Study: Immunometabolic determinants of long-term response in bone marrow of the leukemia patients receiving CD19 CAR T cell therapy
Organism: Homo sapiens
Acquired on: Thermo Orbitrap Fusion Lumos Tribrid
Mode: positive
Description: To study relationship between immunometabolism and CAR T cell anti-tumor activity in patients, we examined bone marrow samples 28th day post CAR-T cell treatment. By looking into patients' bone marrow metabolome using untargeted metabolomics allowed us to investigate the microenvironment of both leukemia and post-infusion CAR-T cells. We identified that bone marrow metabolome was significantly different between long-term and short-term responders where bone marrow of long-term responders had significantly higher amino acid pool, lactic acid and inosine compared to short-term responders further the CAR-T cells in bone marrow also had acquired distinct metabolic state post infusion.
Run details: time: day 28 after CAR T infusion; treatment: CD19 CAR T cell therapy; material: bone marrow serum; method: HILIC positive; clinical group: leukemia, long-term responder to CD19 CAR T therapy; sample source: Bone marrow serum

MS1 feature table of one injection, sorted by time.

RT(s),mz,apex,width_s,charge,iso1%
146,124.087,1.4e6,4,-,-
146,229.199,2.2e5,26,-,-
146,291.033,2.1e5,13,-,-
146,253.105,8.3e5,59,-,-
146,338.342,6.8e5,21,1,25
146,246.152,3.2e5,13,1,25
146,300.217,1.9e5,8,-,-
147,121.072,3.7e5,9,-,-
147,373.185,1.7e5,20,-,-
148,173.132,2.5e5,18,-,-
149,102.128,1.6e6,6,-,-
149,228.196,1.4e6,79,-,-
149,203.062,4.2e5,110,1,21
150,234.087,2.9e5,26,-,-
150,282.279,2.2e5,24,-,-
150,107.049,1.0e6,12,-,-
150,285.123,2.7e5,23,-,-
151,114.091,9.6e5,16,-,-
151,160.087,1.7e5,18,-,-
151,125.071,7.3e5,24,-,-
151,261.160,4.0e5,95,-,-
151,279.078,2.1e5,31,-,-
151,163.050,2.0e5,44,-,-
151,396.199,1.9e5,30,-,-
152,302.150,6.2e5,19,-,-
152,277.129,2.8e5,20,-,-
152,540.372,2.0e5,11,-,-
152,461.238,1.6e5,24,-,-
152,280.137,6.8e5,18,-,-
152,333.145,4.0e5,20,-,-
152,213.113,2.2e5,37,-,-
152,161.092,2.2e5,8,-,-
152,250.144,2.0e5,20,-,-
152,478.264,1.8e5,16,-,-
152,120.044,1.6e5,11,-,-
153,225.135,1.7e5,17,-,-
154,102.128,1.8e6,12,-,-
154,230.248,4.4e5,10,-,-
154,264.173,3.6e5,23,-,-
154,152.071,2.2e5,16,-,-
154,264.181,1.7e5,18,-,-
154,113.035,1.6e5,17,-,-
155,262.144,7.1e5,20,1,22
155,186.113,2.3e5,15,-,-
155,353.324,1.7e5,7,-,-
155,311.186,1.7e5,35,-,-
155,124.087,1.8e6,8,-,-
155,142.123,1.7e5,51,-,-
155,116.107,1.6e5,5,-,-
156,95.085,2.9e5,25,-,-
156,172.133,2.7e5,47,-,-
156,125.071,8.2e5,25,-,-
156,176.090,1.9e5,19,-,-
156,396.347,1.7e5,41,-,-
158,264.146,3.9e5,17,-,-
158,264.138,2.1e5,8,-,-
158,254.018,2.0e5,7,-,-
158,287.110,1.7e5,33,-,-
158,397.963,1.7e5,22,-,-
158,230.175,1.6e5,44,-,-
158,140.107,1.6e5,10,-,-
159,124.087,1.7e6,4,-,-
159,158.964,1.7e5,18,-,-
159,234.149,1.7e5,31,-,-
159,336.311,1.6e5,39,-,-
159,88.051,1.6e5,29,-,-
159,241.093,2.1e5,14,-,-
160,379.174,2.0e5,53,-,-
160,115.075,1.6e5,28,-,-
160,121.040,8.1e5,10,-,-
160,139.050,7.8e5,11,-,-
160,461.207,1.7e5,39,-,-
160,152.047,1.6e5,27,-,-
161,175.050,4.3e5,37,-,-
161,468.389,1.7e5,48,-,-
161,680.480,1.6e5,24,-,-
162,114.091,9.3e5,3,-,-
162,396.264,1.5e5,8,-,-
163,97.076,7.9e5,7,-,-
163,792.589,4.7e5,21,-,-
163,290.269,1.9e5,26,-,-
163,144.066,1.6e5,16,-,-
163,102.128,1.7e6,2,-,-
163,124.087,1.7e6,5,-,-
165,245.095,1.7e5,14,-,-
165,534.257,1.6e5,20,-,-
166,107.049,1.8e6,16,-,-
166,102.128,1.7e6,5,-,-
166,766.574,1.4e6,15,1,49
166,793.593,2.6e5,14,-,-
167,192.159,1.0e6,10,-,-
167,795.608,9.7e5,15,-,-
167,485.257,1.7e5,49,-,-
167,177.066,6.2e5,35,-,-
167,133.076,2.8e5,38,-,-
168,178.287,8.5e5,3,-,-
168,167.093,2.9e5,15,-,-
168,114.091,1.1e6,11,-,-
169,794.605,1.8e6,16,-,-
169,796.618,6.1e5,15,1,44
169,228.232,3.4e5,37,-,-
169,357.086,3.0e5,13,-,-
169,333.173,1.6e5,11,-,-
170,98.071,1.7e6,6,-,-
170,81.045,8.4e5,64,-,-
170,101.071,4.3e5,4,-,-
170,113.071,2.8e5,3,-,-
170,122.071,2.8e5,34,-,-
170,115.050,1.5e5,14,-,-
172,124.087,1.5e6,2,-,-
172,102.128,1.7e6,4,-,-
172,178.290,9.3e5,9,-,-
173,178.287,8.6e5,2,-,-
174,178.071,3.1e5,33,-,-
175,769.593,8.4e5,16,-,-
175,124.087,1.5e6,4,-,-
176,495.327,1.8e5,50,-,-
178,114.091,9.1e5,5,-,-
178,768.589,1.6e6,18,-,-
178,86.952,5.6e5,16,-,-
178,86.954,2.8e5,15,-,-
178,87.063,2.4e5,18,-,-
178,214.988,1.7e5,24,-,-
179,796.583,4.2e5,10,1,49
179,272.186,2.2e5,12,-,-
179,319.284,1.6e5,14,-,-
180,114.091,1.0e6,10,-,-
180,125.071,6.9e5,3,-,-
180,264.176,2.5e5,4,-,-
180,770.603,4.4e5,21,-,-
181,104.992,3.1e5,13,-,-
181,186.996,2.6e5,6,-,-
181,136.112,1.6e5,14,-,-
182,124.087,1.5e6,5,-,-
182,798.599,2.3e5,16,-,-
182,745.593,1.7e5,7,-,-
182,313.118,1.6e5,24,-,-
183,742.575,5.6e5,17,1,45
183,771.609,1.9e5,19,1,74
183,89.060,1.7e5,77,-,-
184,178.290,1.2e6,5,-,-
185,781.557,1.0e6,17,-,-
186,789.615,5.9e5,20,-,-
186,495.328,1.6e5,6,-,-
186,129.102,1.6e5,15,-,-
186,87.400,2.4e5,20,-,-
186,778.537,1.6e5,17,-,-
187,234.149,2.0e5,10,-,-
187,124.087,1.7e6,4,-,-
187,744.590,4.6e5,21,-,-
187,87.176,3.8e5,12,-,-
187,98.984,3.7e5,20,-,-
187,87.178,1.9e5,13,-,-
187,790.620,1.8e5,10,-,-
188,87.287,1.8e5,15,-,-
189,308.280,2.2e5,51,-,-
189,125.000,2.0e5,26,-,-
189,87.401,1.7e5,9,-,-
190,754.538,4.5e5,15,-,-
190,426.358,3.4e5,34,-,-
190,184.073,1.4e6,36,-,-
190,272.150,1.6e5,7,-,-
190,771.572,1.6e5,9,-,-
191,745.593,2.5e5,19,-,-
191,774.597,2.0e5,17,-,-
191,380.337,2.0e5,10,-,-
191,424.363,1.9e5,19,-,-
191,178.288,1.4e6,4,-,-
192,125.071,8.7e5,13,-,-
192,772.584,8.5e5,16,-,-
192,755.542,2.2e5,15,-,-
193,178.291,1.2e6,7,-,-
193,171.149,4.9e5,170,-,-
193,214.253,2.0e5,6,-,-
193,186.222,1.7e5,24,-,-
194,142.061,2.0e5,15,-,-
194,468.389,1.7e5,5,-,-
194,114.091,1.0e6,13,-,-
194,97.076,7.3e5,10,-,-
194,773.588,4.3e5,13,-,-
194,746.605,3.6e5,15,-,-
194,264.176,2.5e5,2,-,-
194,173.067,1.9e5,11,-,-
194,84.511,1.7e5,3,-,-
195,84.287,8.2e5,16,-,-
195,329.113,6.0e5,28,-,-
196,84.397,6.5e5,17,-,-
196,724.528,2.2e5,15,-,-
196,200.997,1.9e5,39,-,-
196,217.105,1.7e5,6,-,-
197,758.650,3.5e5,8,-,-
197,770.568,2.9e5,17,-,-
197,357.108,2.6e5,9,-,-
197,122.094,2.1e5,9,-,-
197,336.311,2.1e5,13,-,-
197,388.254,1.8e5,16,-,-
197,271.014,1.7e5,6,-,-
197,763.594,3.5e5,17,-,-
198,124.087,1.7e6,9,-,-
198,424.342,2.6e5,20,-,-
